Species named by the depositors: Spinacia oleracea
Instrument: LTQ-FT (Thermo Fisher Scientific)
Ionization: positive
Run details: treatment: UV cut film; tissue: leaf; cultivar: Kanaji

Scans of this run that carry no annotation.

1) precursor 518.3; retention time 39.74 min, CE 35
184.2 37
500.3 100

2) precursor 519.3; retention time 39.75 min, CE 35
184.1 51
185.1 9
500.3 64
501.3 100

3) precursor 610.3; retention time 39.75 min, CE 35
174.2 3
195.2 17
236.2 9
365.2 13
366.2 5
368.2 10
397.3 96
398.3 22
434.2 3
436.1 12
448.2 100
449.2 21
577.2 24
578.2 7

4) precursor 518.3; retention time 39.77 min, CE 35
184.1 36
500.3 100

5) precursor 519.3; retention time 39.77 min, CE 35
184.1 62
185.2 8
500.3 100
501.4 90

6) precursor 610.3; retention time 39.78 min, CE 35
174.2 4
195.1 18
236.3 9
365.2 15
366.2 4
368.2 12
397.2 97
398.3 24
434.2 3
436.2 11
448.2 100
449.2 23
577.3 22
578.3 8

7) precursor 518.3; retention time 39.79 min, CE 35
184.1 37
500.3 100

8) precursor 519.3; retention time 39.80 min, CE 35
184.2 45
185.2 7
500.3 41
501.3 100

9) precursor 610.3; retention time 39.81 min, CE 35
174.2 3
195.1 18
236.2 10
365.2 13
366.2 4
368.2 10
397.2 100
398.3 23
436.2 11
448.2 98
449.2 22
577.2 24
578.2 7
592.2 4

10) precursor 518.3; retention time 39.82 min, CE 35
184.1 39
500.3 100

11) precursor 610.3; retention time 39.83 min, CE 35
174.2 3
195.1 18
236.1 9
365.2 15
366.3 5
368.3 12
397.2 100
398.2 25
434.2 3
436.1 15
448.2 99
449.2 25
577.2 23
578.3 8

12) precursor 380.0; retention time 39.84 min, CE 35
310.1 14
311.2 47
312.0 100

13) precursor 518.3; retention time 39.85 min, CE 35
184.1 36
500.3 100

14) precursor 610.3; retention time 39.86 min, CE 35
174.2 4
195.2 18
224.2 4
236.2 10
365.2 15
366.2 6
368.2 12
397.2 97
398.3 27
436.2 13
448.2 100
449.2 24
577.2 23
578.2 8

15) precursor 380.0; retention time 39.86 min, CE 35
310.0 7
311.0 26
312.0 100

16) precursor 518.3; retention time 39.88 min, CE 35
184.2 38
500.4 100

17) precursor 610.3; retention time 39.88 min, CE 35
195.1 19
224.2 4
236.2 8
365.2 14
366.3 5
368.2 13
397.2 99
398.3 24
436.2 12
448.2 100
449.2 23
577.2 24
578.2 8
592.3 3

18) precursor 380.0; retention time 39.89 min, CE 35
310.2 14
311.2 42
312.0 100

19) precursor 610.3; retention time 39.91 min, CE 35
195.1 18
236.2 8
365.2 12
366.3 5
368.1 11
397.2 100
398.3 25
434.1 4
436.1 12
448.2 98
449.3 23
577.2 24
578.3 8
592.3 4

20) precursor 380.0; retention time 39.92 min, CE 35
310.1 9
311.1 30
311.9 100

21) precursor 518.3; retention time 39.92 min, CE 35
184.2 38
500.3 100

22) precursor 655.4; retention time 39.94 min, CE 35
190.0 16
299.2 25
405.2 14
425.3 24
464.3 17
500.3 32
540.3 23
597.3 12
598.8 13
623.3 49
625.3 9
627.1 16
637.0 100
637.7 72

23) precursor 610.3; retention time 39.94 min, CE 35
174.2 4
195.1 19
224.2 3
236.2 8
365.2 14
366.3 6
368.2 11
397.2 100
398.3 28
436.1 14
448.2 99
449.2 25
577.2 23
578.3 9

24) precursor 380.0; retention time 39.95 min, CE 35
310.0 10
311.0 36
311.9 100

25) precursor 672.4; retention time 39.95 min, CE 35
285.0 28
317.5 100
410.1 45
475.4 32
492.2 61
550.1 35
558.3 45
559.6 42
592.3 48
613.0 46
630.2 91
637.0 33
639.2 43
654.3 49

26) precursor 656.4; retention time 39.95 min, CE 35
197.2 16
294.1 39
320.1 44
361.1 28
369.4 16
407.2 13
427.0 26
557.5 13
582.5 41
610.4 39
637.7 82
638.8 100

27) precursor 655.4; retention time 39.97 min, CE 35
265.2 37
323.3 31
345.2 63
351.3 81
410.3 54
429.3 46
501.6 25
557.2 21
609.4 30
622.5 100
623.4 45
636.8 95
638.6 53

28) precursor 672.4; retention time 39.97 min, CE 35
272.3 41
301.2 100
331.2 63
410.1 47
424.7 37
442.2 54
467.5 47
477.0 50
512.9 91
545.7 40
559.3 39
613.4 13
640.1 25
654.5 33

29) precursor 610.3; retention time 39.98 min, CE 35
174.2 4
195.1 20
236.3 9
365.2 14
366.2 5
368.3 11
397.2 100
398.3 23
434.2 3
436.2 14
448.2 99
449.3 23
577.3 26
578.2 8

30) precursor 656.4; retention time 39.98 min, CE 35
206.2 100
347.3 42
442.3 66
444.0 23
541.1 56
568.6 56
578.4 27
582.2 48
598.4 50
607.7 30
620.7 18
623.4 21
624.1 21
638.2 52

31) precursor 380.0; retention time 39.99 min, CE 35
310.2 13
311.2 44
312.0 100

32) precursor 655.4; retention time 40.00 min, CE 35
186.3 38
302.4 49
314.1 34
338.4 20
411.4 63
443.5 63
486.4 69
605.0 54
608.1 26
623.3 93
636.3 21
637.2 100
637.9 31
638.8 20

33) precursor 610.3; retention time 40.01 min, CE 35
195.2 18
224.2 3
236.3 10
365.2 15
366.4 4
368.2 11
397.2 93
398.2 22
436.1 14
448.2 100
449.2 20
577.3 22
578.3 8
592.2 3

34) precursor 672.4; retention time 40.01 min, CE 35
313.4 22
331.1 82
444.4 50
481.2 23
493.0 52
502.4 43
573.3 27
574.2 24
597.3 22
611.3 48
612.1 47
616.9 100
629.0 27
654.3 61

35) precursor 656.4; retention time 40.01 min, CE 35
327.4 20
350.6 23
372.3 19
373.3 16
444.5 17
445.2 34
540.4 100
597.2 24
599.3 23
614.5 50
624.5 40
634.9 35
638.6 86
639.3 17

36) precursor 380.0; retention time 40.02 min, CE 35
310.0 9
311.0 29
311.9 100

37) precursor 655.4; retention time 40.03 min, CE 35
254.1 28
261.0 37
267.5 33
348.6 31
353.1 41
442.9 100
453.7 37
518.6 62
566.8 33
607.3 30
611.8 28
612.6 32
636.2 56
637.5 41

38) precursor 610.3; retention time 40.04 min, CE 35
174.1 4
195.2 19
236.1 9
365.2 14
366.2 6
368.2 9
397.2 90
398.2 25
436.1 13
437.3 3
448.2 100
449.2 25
577.2 23
578.3 9

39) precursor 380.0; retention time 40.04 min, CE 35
310.0 10
311.2 46
312.0 100

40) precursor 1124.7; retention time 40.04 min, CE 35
863.5 3
864.5 4
949.6 3
994.5 6
995.5 9
1037.5 4
1038.6 7
1062.7 2
1065.7 86
1066.6 100
1067.7 4
1096.6 5
1105.6 15
1106.6 31

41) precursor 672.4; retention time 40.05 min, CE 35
331.2 16
386.2 22
444.2 31
507.1 24
581.4 100
585.0 17
600.0 29
612.2 50
621.9 23
626.4 35
636.0 22
637.2 26
653.7 43
657.9 45

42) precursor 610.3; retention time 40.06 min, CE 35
174.1 3
195.1 19
224.3 3
236.2 8
365.2 12
366.2 5
368.2 12
397.2 100
398.2 23
436.1 12
448.1 97
449.2 20
577.2 25
578.3 9

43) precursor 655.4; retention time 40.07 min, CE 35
247.1 34
268.3 30
381.0 92
385.3 82
443.3 33
498.6 55
523.1 33
541.5 30
557.3 44
609.3 100
624.1 37
634.0 35
636.5 98
637.2 67

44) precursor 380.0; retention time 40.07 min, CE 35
310.0 7
311.1 32
312.0 100

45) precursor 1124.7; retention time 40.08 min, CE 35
863.5 3
864.4 4
949.6 3
994.5 7
995.5 8
1037.5 3
1038.6 5
1065.6 60
1066.6 100
1067.6 6
1095.6 3
1096.6 4
1105.6 12
1106.6 28

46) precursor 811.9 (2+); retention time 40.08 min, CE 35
666.3 23
667.0 13
680.2 64
681.0 46
723.1 27
736.7 100
737.4 68
788.6 23
1066.4 11
1164.7 14
1165.5 24
1166.5 14
1222.5 15
1223.5 10

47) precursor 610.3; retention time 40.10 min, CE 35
174.1 3
195.2 18
224.2 3
236.3 9
365.2 11
366.2 6
368.2 11
397.2 99
398.2 26
436.1 13
448.2 100
449.1 24
577.2 22
578.3 8

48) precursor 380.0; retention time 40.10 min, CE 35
310.0 12
311.1 45
311.9 100

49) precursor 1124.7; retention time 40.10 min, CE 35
863.5 3
864.4 3
949.7 2
994.6 7
995.6 7
1037.6 4
1038.6 7
1065.6 72
1066.6 100
1067.6 6
1095.5 4
1096.6 3
1105.6 18
1106.6 25

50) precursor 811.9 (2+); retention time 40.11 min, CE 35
666.2 23
680.3 73
681.0 35
722.8 19
723.5 10
736.7 100
737.4 60
788.5 25
793.7 13
1066.4 10
1164.5 12
1165.5 27
1166.5 12
1222.5 14

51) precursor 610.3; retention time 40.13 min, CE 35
195.1 17
236.2 8
365.2 14
366.2 5
368.1 15
397.2 95
398.3 25
434.2 3
436.2 13
448.2 100
449.2 24
577.2 22
578.2 9
592.3 4

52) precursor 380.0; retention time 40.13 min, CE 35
310.2 15
311.2 43
311.9 100

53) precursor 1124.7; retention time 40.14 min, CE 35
863.4 3
864.4 3
948.6 2
994.6 8
995.6 7
1037.6 6
1038.6 6
1065.6 100
1066.6 89
1067.6 4
1095.7 2
1096.6 3
1105.6 23
1106.6 23

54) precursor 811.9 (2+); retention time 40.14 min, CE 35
666.2 21
667.0 15
680.2 66
680.9 32
722.8 14
736.7 100
737.4 47
788.3 12
789.0 11
793.7 11
1164.5 10
1165.5 23
1166.5 10
1222.5 12

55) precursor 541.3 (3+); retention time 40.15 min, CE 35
405.0 3
491.6 16
497.7 3
498.3 6
509.8 12
525.8 6
583.2 3
626.4 4
680.1 9
728.3 3
736.4 70
737.0 100

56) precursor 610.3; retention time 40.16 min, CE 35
174.2 3
195.1 17
224.2 3
236.1 9
365.2 14
366.3 5
368.1 11
397.2 93
398.2 23
436.2 10
448.2 100
449.3 21
577.2 23
578.3 9

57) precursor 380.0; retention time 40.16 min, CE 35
310.0 9
311.0 31
311.9 100

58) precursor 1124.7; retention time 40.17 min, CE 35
863.4 3
864.5 3
949.6 2
994.6 5
995.5 8
1037.5 4
1038.6 6
1062.7 2
1065.6 52
1066.5 100
1067.6 6
1096.8 3
1105.6 11
1106.6 25

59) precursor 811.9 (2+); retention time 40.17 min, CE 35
666.1 27
666.9 15
680.2 79
681.1 40
723.1 28
736.7 100
737.4 72
788.5 30
794.1 10
1164.5 12
1165.5 34
1166.4 18
1222.5 16
1223.5 9

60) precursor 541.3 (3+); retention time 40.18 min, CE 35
456.2 2
491.6 11
498.2 5
509.8 6
525.9 4
626.3 3
627.3 2
680.2 8
736.7 100
737.4 11
808.3 2

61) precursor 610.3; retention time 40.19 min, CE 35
174.1 3
195.1 17
224.1 3
236.1 10
365.2 13
366.2 5
368.1 13
397.2 96
398.2 25
436.1 12
448.2 100
449.2 28
577.2 21
578.2 10

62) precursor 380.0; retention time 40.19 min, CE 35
310.0 9
311.1 34
312.0 100

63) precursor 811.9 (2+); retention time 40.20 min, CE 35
666.3 25
667.0 12
679.9 22
680.6 80
722.8 15
723.5 12
736.7 100
737.4 52
788.5 21
793.6 13
1066.5 13
1164.5 12
1165.5 24
1222.5 15

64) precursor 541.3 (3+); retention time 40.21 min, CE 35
482.4 2
491.6 13
498.3 4
509.9 8
525.7 3
583.1 3
680.2 6
736.8 100

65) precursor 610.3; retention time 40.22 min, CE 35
195.1 18
224.2 3
236.1 9
365.2 12
366.2 5
368.1 11
397.2 97
398.3 23
434.1 3
436.2 13
448.2 100
449.2 24
577.2 22
578.3 9

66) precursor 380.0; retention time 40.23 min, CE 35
310.0 6
311.1 27
312.0 100

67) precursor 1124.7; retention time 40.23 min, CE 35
863.5 3
864.4 2
994.4 3
995.6 9
1037.5 2
1038.7 6
1065.7 34
1066.6 100
1067.6 7
1096.6 3
1105.7 5
1106.6 27

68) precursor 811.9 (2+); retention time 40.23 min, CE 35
666.5 17
680.2 52
681.0 20
722.8 13
723.5 8
737.0 100
737.9 7
788.4 12
793.7 8
1066.4 6
1164.4 7
1165.5 19
1166.5 8
1222.5 10

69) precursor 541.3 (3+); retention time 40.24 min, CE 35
453.9 2
456.2 2
474.9 2
484.1 2
491.6 14
498.0 5
510.0 9
525.8 4
583.1 2
626.3 2
680.2 7
736.7 100
737.4 15

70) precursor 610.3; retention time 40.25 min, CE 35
174.2 3
195.1 17
236.2 9
365.2 14
366.2 5
368.1 12
397.3 98
398.3 22
436.0 14
448.2 100
449.2 21
577.2 24
578.3 9
592.2 3

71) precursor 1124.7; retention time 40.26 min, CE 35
863.5 3
864.4 3
949.5 3
994.5 4
995.5 8
1037.6 3
1038.6 7
1065.6 49
1066.6 100
1067.6 7
1096.6 4
1105.8 11
1106.6 25
1107.6 2

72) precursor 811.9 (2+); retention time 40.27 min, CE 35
666.3 29
680.2 77
680.9 40
722.8 17
723.5 10
736.7 100
737.4 58
788.3 16
789.0 11
793.6 10
1164.5 15
1165.5 23
1166.5 13
1222.5 15

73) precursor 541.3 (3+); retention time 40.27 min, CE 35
482.3 2
491.5 14
498.0 5
510.0 10
525.6 6
626.3 3
680.3 7
736.3 22
736.9 100

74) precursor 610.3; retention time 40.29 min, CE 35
174.2 4
195.1 18
224.2 3
236.2 9
365.2 11
366.2 5
368.2 10
397.2 97
398.2 25
436.2 12
448.2 100
449.3 25
577.2 25
578.2 8

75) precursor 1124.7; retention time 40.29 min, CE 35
863.4 2
864.3 3
949.6 3
994.6 4
995.5 9
1037.6 2
1038.6 6
1065.6 31
1066.6 100
1067.5 5
1096.6 3
1105.6 7
1106.6 29
1107.6 2

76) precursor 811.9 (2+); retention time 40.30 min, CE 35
666.2 25
667.0 15
680.2 75
680.9 40
722.9 31
736.7 100
737.5 77
788.3 12
788.9 18
1066.4 13
1164.4 13
1165.5 27
1166.5 14
1222.6 17

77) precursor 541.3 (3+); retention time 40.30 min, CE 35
491.5 10
498.0 4
509.7 7
525.8 6
626.3 2
680.2 7
736.3 14
736.9 100

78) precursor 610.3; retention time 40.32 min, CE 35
195.1 17
236.2 9
365.2 13
366.2 5
368.2 10
397.2 99
398.2 22
434.3 3
436.1 14
448.1 100
449.2 25
577.2 23
578.3 8
592.2 3

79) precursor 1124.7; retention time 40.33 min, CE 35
863.5 3
864.4 3
949.6 2
994.5 5
995.5 9
1038.6 7
1062.6 2
1065.6 40
1066.6 100
1067.6 5
1096.5 3
1105.6 8
1106.6 27

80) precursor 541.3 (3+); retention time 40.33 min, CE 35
404.9 2
482.1 2
489.5 2
491.5 18
498.0 6
509.9 10
524.6 3
525.8 4
582.8 4
626.3 4
680.1 11
680.9 2
736.4 69
737.0 100

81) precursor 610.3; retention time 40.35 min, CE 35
174.2 3
195.1 18
236.1 9
365.2 12
366.3 5
368.1 12
397.3 100
398.2 22
436.0 13
448.2 100
449.2 21
577.2 24
578.3 8
592.2 4

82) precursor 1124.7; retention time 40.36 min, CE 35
863.5 3
864.4 4
899.5 2
949.6 3
994.6 4
995.6 9
1037.7 3
1038.6 5
1065.7 56
1066.6 100
1067.5 6
1096.5 4
1105.6 9
1106.6 28

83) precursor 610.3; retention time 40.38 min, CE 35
174.2 3
195.2 17
224.1 3
236.1 7
365.2 15
366.3 5
368.1 13
397.2 98
398.2 27
436.1 14
448.2 100
449.2 25
577.3 23
578.2 10

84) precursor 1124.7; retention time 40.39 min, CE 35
863.5 3
864.5 3
949.6 2
994.5 6
995.5 8
1037.5 3
1038.6 5
1062.7 2
1065.5 50
1066.5 100
1067.6 6
1096.7 3
1105.7 14
1106.6 25

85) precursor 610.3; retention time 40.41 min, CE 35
195.1 19
224.2 4
236.1 9
365.2 15
366.2 5
368.2 9
397.2 91
398.2 26
436.1 11
448.2 100
449.3 23
577.2 22
578.2 8
592.3 4

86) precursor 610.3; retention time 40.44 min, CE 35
195.2 18
236.1 8
336.2 4
365.2 14
366.2 4
368.2 12
397.2 90
398.2 27
434.2 4
436.2 11
448.2 100
449.3 24
577.3 25
578.4 13

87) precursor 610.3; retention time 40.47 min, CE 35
174.3 4
195.1 20
236.2 8
365.2 15
366.2 5
368.2 10
397.2 98
398.2 26
436.2 13
448.2 100
449.3 23
577.3 26
578.3 9
592.2 4

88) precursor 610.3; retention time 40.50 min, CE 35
174.1 3
195.1 19
236.2 10
365.2 14
366.2 5
368.2 9
397.2 94
398.2 24
436.1 12
448.2 100
449.3 23
577.2 21
578.2 9
592.3 4

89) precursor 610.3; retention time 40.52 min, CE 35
174.3 5
195.2 17
236.2 7
365.2 14
366.3 5
368.2 11
397.2 100
398.3 26
434.2 4
436.2 11
448.2 95
449.2 21
577.2 23
578.3 11

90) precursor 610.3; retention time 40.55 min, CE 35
174.2 3
195.1 17
236.2 9
365.2 14
366.2 5
368.2 11
397.2 100
398.2 22
436.2 13
448.2 99
449.3 21
577.2 23
578.2 8
592.3 3

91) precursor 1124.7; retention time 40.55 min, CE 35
863.4 4
864.5 3
898.5 2
994.5 9
995.6 8
1037.5 6
1038.6 6
1065.6 100
1066.6 92
1067.6 4
1095.6 3
1096.6 3
1105.6 23
1106.6 23
